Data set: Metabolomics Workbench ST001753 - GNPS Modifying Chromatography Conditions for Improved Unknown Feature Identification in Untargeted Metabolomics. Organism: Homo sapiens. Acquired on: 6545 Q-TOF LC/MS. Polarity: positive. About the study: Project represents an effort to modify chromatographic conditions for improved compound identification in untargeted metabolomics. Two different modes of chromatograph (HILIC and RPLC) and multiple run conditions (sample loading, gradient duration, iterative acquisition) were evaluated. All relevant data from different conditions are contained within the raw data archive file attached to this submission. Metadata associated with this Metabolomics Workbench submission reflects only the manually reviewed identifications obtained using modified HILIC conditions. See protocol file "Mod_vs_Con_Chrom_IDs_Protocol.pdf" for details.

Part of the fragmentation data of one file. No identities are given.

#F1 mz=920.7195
480.4112:1 534.8768:1 542.8864:2 750.6450:1 853.7010:2 887.5233:1 920.7189:100

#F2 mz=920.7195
90.0924:2 295.1003:1 580.9324:1 601.5189:1 621.5490:1 746.6080:1 784.7595:1 784.9640:1 812.4444:1 920.7169:100

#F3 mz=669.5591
107.0820:2 189.1617:1 226.9464:1 301.2113:12 532.9484:1 533.2028:1 669.5573:100

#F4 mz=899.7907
46.0651:2 67.0553:2 69.0696:1 81.0695:1 83.0865:1 95.0855:1 109.1013:2 111.1184:1 113.0949:1 163.1457:1 245.2265:1 261.2194:2 263.2365:5 264.2391:3 265.2504:1 337.2732:2 340.2920:2 599.5017:28 600.5047:59 601.5173:46 602.5211:98 603.5254:8 604.5366:3 864.7473:3 882.7606:34 883.7641:6 899.7874:100

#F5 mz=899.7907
46.0655:1 69.0698:1 81.0700:2 95.0851:2 121.1002:1 245.2267:1 261.2198:2 263.2354:4 264.2372:3 265.2512:1 337.2720:2 338.2751:1 339.2880:2 340.2917:1 599.5021:27 600.5059:55 601.5172:46 602.5211:91 603.5241:8 604.5348:2 864.7424:3 882.7596:34 883.7628:5 899.7877:100

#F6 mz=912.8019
57.0704:3 109.0999:1 219.2081:1 264.2711:6 294.9298:2 472.9013:1 494.8460:3 564.4923:3 601.5058:2 614.6224:2 729.9702:2 884.8173:1 890.1937:2 894.8616:35 894.9779:1 895.8622:3 895.9963:1 896.2773:1 896.9130:1 898.2988:1 898.4649:1 912.7972:100

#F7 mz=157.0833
44.0496:31 52.9475:52 57.0682:15 61.0391:14 67.9353:44 67.9975:13 83.9276:19 83.9714:5 92.9650:21 94.9431:26 96.9365:100 111.0448:20 122.0782:7

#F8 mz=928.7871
46.0654:100 47.0710:1 74.0958:2 86.0968:2 93.0683:2 226.9497:2 352.8947:2 442.8674:1 599.5020:2 645.4833:1

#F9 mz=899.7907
67.0549:1 79.0538:1 81.0698:2 95.0852:1 109.1009:2 121.0997:1 133.0945:1 135.1172:1 137.1321:2 245.2277:2 261.2204:4 262.2251:2 263.2361:6 264.2393:3 266.2548:1 311.2505:1 337.2748:1 338.2769:2 339.2876:2 340.2915:1 599.5029:31 600.5056:59 601.5165:46 602.5221:92 603.5305:9 604.5349:7 628.5280:1 864.7458:2 882.7607:37 883.7650:5 899.7897:100

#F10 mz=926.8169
46.0654:100 926.8149:11

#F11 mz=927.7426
46.0653:69 47.0697:5 107.0842:1 597.8439:1 635.2495:1 741.9034:1 860.4814:1 927.7393:100

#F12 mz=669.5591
110.9760:1 301.2123:13 582.2411:2 605.8369:1 669.5560:100

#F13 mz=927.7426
46.0653:84 69.0716:1 121.1019:1 597.4774:1 625.5032:1 645.4979:1 671.4999:1 927.7393:100

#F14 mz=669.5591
74.0947:1 133.1000:1 185.1153:1 205.1923:1 301.2120:11 369.3503:2 465.2128:1 533.7358:1 573.7575:1 601.0505:1 669.5572:100

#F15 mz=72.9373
42.0332:20 43.0173:19 44.0481:22 44.9980:15 45.0341:92 45.0563:2 55.9351:30 55.9654:1 57.0561:4 70.0633:3 72.9369:100

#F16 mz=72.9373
41.0388:10 42.0343:16 43.0174:19 44.0497:63 44.9968:24 45.0336:77 45.0530:22 45.0779:1 46.0647:19 55.9345:79 57.0537:13 72.9373:100

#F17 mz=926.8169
46.0654:100 926.8127:12

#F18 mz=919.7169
243.2073:1 299.2083:1 320.9506:1 471.4969:1 633.5547:1 873.4630:1 919.7137:100

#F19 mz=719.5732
149.1333:2 193.1962:1 226.9482:1 311.9291:1 351.2296:12 369.3471:1 424.3436:1 434.9512:1 686.4752:1 716.6061:1 719.5720:100

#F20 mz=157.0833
44.0135:56 44.0381:4 50.9526:16 51.9399:41 52.9384:41 52.9475:100 55.0543:54 69.0426:20 71.0484:48 71.0799:1 83.9305:47 83.9686:1 96.9365:52 97.1080:2 111.9629:21

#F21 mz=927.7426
46.0653:21 47.0681:1 57.0701:1 128.0594:1 369.3542:1 597.4688:1 643.4667:1 647.4904:1 927.7409:100

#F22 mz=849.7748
46.0654:4 57.0707:2 60.0543:1 72.0895:2 83.0849:1 85.1010:2 123.1161:2 137.1295:2 239.2350:1 254.2440:1 265.2446:1 339.2875:2 340.2845:1 509.8589:1 519.9041:1 549.4888:49 550.4897:100 551.4361:2 551.4955:9 575.5032:18 576.4236:1 576.5066:41 577.5128:18 578.1692:1 578.4400:1 578.5222:33 579.5132:2 603.5366:18 604.5355:38 605.5364:2 781.5579:1 832.7487:7 849.7733:58

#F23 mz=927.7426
46.0657:21 47.0690:2 57.0712:1 81.0678:1 97.1033:1 123.1107:1 226.9483:1 438.9147:1 671.5025:1 786.3155:1 858.6060:1 901.6396:1 927.7389:100

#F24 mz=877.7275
46.0655:85 47.0688:5 551.4943:1 621.4888:1 877.7231:100

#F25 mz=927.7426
46.0655:40 47.0701:1 74.0938:1 96.0776:1 109.1004:1 341.3001:1 500.8552:1 598.4838:1 671.4970:2 672.4910:1 927.7393:100

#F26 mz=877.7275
46.0655:66 47.0691:4 573.4844:1 621.4905:1 877.7250:100

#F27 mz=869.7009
56.0567:1 133.0898:1 321.2305:1 523.4440:1 550.8637:1 806.0958:1 858.1424:1 869.6983:100

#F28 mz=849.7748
55.0543:1 81.0699:2 97.1025:2 123.1138:1 266.2550:2 313.2729:1 314.2744:1 549.4849:52 550.4896:100 551.4898:7 575.5017:27 576.5051:73 577.5154:21 578.5209:47 579.5258:5 603.5304:8 604.5359:23 605.5383:1 832.7470:4 849.7705:62

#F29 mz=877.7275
46.0652:51 47.0689:2 445.1185:1 500.9533:1 573.4813:1 599.4952:2 621.4868:1 706.3844:1 809.6443:1 877.7243:100

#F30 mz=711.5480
56.9613:1 158.9634:4 177.1116:4 195.0910:14 226.9510:13 304.8883:2 343.2275:6 352.9761:5 362.9140:3 414.8643:4 420.2112:2 425.1158:4 575.8654:7 576.8514:5 635.6972:4 666.4086:5 683.1190:3 708.8058:3 711.5540:100

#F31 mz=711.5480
89.0570:1 90.9741:10 145.0217:1 200.9492:4 248.2736:2 291.1365:4 343.2213:2 357.1456:1 385.0937:6 419.1830:5 440.8130:3 442.8642:3 508.7827:3 647.3081:2 647.5027:2 647.6752:2 653.1221:3 666.4171:1 707.0385:1 711.5497:100

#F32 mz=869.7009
440.9419:2 510.8615:1 553.9131:1 688.8591:2 869.6984:100

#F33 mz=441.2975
64.9778:4 90.9755:12 119.0855:2 156.9498:1 291.7981:1 304.1725:1 315.1525:3 319.7865:1 320.7952:2 367.7940:1 409.7906:1 425.1241:1 441.2971:100

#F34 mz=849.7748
57.0698:1 69.0700:1 83.0851:1 95.0848:1 97.1000:1 109.1010:2 245.2222:1 263.2360:6 264.2391:3 313.2728:2 314.2761:1 548.4711:2 549.4868:7 550.4882:9 551.5015:23 552.5058:46 553.5096:4 575.5026:39 576.5058:100 577.5121:14 578.5197:8 604.5328:2 832.7391:1 849.7710:53

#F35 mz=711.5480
46.0642:6 174.9527:7 174.9849:1 232.8887:4 295.9147:3 303.8843:1 325.2112:3 353.2604:1 384.0278:2 413.2628:7 528.9658:1 660.5424:1 711.5516:100

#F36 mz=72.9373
41.0387:31 42.0338:15 43.0172:16 45.0336:77 55.9345:90 57.0589:7 72.9375:100

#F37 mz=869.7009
226.9540:1 352.8972:2 393.8839:1 411.8340:1 704.9299:1 781.3010:1 794.2645:1 805.5685:1 809.4546:1 867.6711:1 869.6972:100

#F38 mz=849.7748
85.1014:1 95.0845:2 186.2207:1 239.2344:1 245.2237:1 263.2352:6 264.2379:2 313.2729:2 314.2748:1 547.4725:1 548.4749:2 549.4849:2 550.4898:6 551.5002:31 552.5057:57 553.5081:5 575.5012:43 576.5054:100 577.5112:11 578.5193:4 603.5298:1 604.5330:4 832.7421:2 849.7713:53

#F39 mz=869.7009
93.0676:1 430.9128:1 597.1720:1 599.8415:1 655.8992:1 665.7787:1 676.8262:1 823.0839:1 856.7875:2 869.6984:100

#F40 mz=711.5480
71.0856:13 90.9755:9 91.0055:1 116.0691:11 116.0880:3 116.1100:1 124.0823:5 136.0488:6 216.9236:6 216.9645:1 226.9493:5 343.2216:4 643.0148:3 711.5561:100
